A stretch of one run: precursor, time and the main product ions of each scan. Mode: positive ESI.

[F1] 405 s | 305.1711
moz <- c(245.8951, 173.1373, 255.9069, 118.0649, 125.1066, 134.0959, 270.7392, 295.7685, 193.9643, 267.9725, 227.8830, 242.0648, 263.9092)
height <- c(100.0, 73.8, 58.3, 54.7, 51.2, 48.8, 47.6, 47.6, 46.4, 45.2, 44.0, 41.7, 38.1)

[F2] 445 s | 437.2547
moz <- c(143.1230, 393.8456, 184.1300, 419.8004, 167.0788, 399.8058, 393.8208, 435.7346, 136.0656, 215.1001, 54.9414, 423.1059, 137.1087, 418.8671)
height <- c(100.0, 77.6, 72.9, 71.8, 68.3, 67.1, 64.7, 64.7, 62.3, 62.3, 60.0, 60.0, 58.8, 57.7)

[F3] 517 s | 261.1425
moz <- c(228.9387, 201.0771, 191.8798, 140.9573, 220.0083, 106.9781, 243.8516, 184.9871, 110.0700, 213.8933, 237.9451, 216.9195, 175.1148, 217.1042)
height <- c(100.0, 98.2, 92.9, 87.5, 87.5, 85.7, 85.7, 83.9, 82.1, 82.1, 80.4, 78.6, 76.8, 76.8)

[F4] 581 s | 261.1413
moz <- c(195.8542, 233.9230, 174.0844, 222.1248, 178.0244, 245.9610, 110.0759, 68.0766, 207.0194, 171.7864, 204.9656, 160.0921, 60.9698, 205.1651)
height <- c(100.0, 89.2, 81.5, 81.5, 76.9, 75.4, 72.3, 69.2, 67.7, 64.6, 61.5, 60.0, 58.4, 58.4)

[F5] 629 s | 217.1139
moz <- c(176.9739, 189.9604, 159.9683, 109.9859, 118.9489, 153.9567, 143.0706, 175.0964)
height <- c(100.0, 84.2, 72.8, 62.8, 60.0, 60.0, 57.1, 55.7)

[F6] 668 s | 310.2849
moz <- c(282.9881, 271.0437, 184.8788, 125.1310, 197.2488, 133.0216, 307.7648, 214.2573)
height <- c(100.0, 94.2, 92.3, 90.3, 84.6, 82.7, 78.8, 71.1)

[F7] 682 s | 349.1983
moz <- c(313.0102, 288.1371, 287.1211, 208.8699, 252.8687, 311.0204, 225.1748, 320.3308, 174.0024, 237.1017, 325.8724, 281.9076, 333.2793, 311.1538)
height <- c(100.0, 98.1, 90.3, 84.6, 84.6, 84.6, 80.8, 78.8, 76.9, 76.9, 76.9, 75.0, 75.0, 73.0)

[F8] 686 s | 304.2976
moz <- c(256.2625, 257.2662, 122.0796, 263.9053, 281.9131, 168.9541, 245.8445, 118.0851, 284.1806, 65.8824, 274.0795, 210.0075, 300.0896, 87.1133)
height <- c(100.0, 28.7, 20.5, 19.9, 19.6, 19.3, 17.0, 16.7, 16.4, 15.8, 15.5, 15.2, 15.2, 14.9)

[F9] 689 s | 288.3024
moz <- c(268.2642, 286.2744, 269.2658, 278.9543, 134.8318, 244.1932, 100.0694, 157.0912, 148.1108, 195.1103, 241.8043, 278.1505, 281.9040, 184.1405)
height <- c(100.0, 58.6, 23.0, 15.3, 14.5, 14.0, 13.7, 13.4, 12.9, 12.3, 11.2, 11.2, 11.0, 10.4)

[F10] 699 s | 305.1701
moz <- c(172.0105, 284.1749, 182.9222, 190.8695, 286.9159, 128.9604, 221.8930, 231.9572, 281.8679, 229.9277, 245.1371, 227.0546, 148.1403, 253.1160)
height <- c(100.0, 98.5, 85.1, 79.1, 79.1, 74.6, 73.2, 70.1, 70.1, 68.6, 68.6, 67.2, 65.7, 65.7)

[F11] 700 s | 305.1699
moz <- c(263.9032, 209.1521, 76.0272, 239.9299, 188.8757, 241.2326, 285.8750, 204.0884, 97.9644, 264.9026, 189.1055, 277.2821, 236.8783, 263.1982)
height <- c(100.0, 83.3, 76.4, 72.2, 68.1, 68.1, 68.1, 66.6, 62.5, 62.5, 61.1, 61.1, 58.3, 58.3)

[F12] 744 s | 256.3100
moz <- c(213.9189, 167.9210, 61.0707, 201.8907, 185.9246, 233.8949, 224.9300, 154.9138, 115.1570, 183.9085, 186.1610, 227.8978, 151.0466, 231.9296)
height <- c(100.0, 55.4, 50.5, 48.5, 47.5, 45.5, 44.5, 43.6, 42.6, 40.6, 40.6, 39.6, 38.6, 35.6)

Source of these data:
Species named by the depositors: Microbial and fungal isolates from lichen
MS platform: maXis
Data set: Lichen isolates
Repository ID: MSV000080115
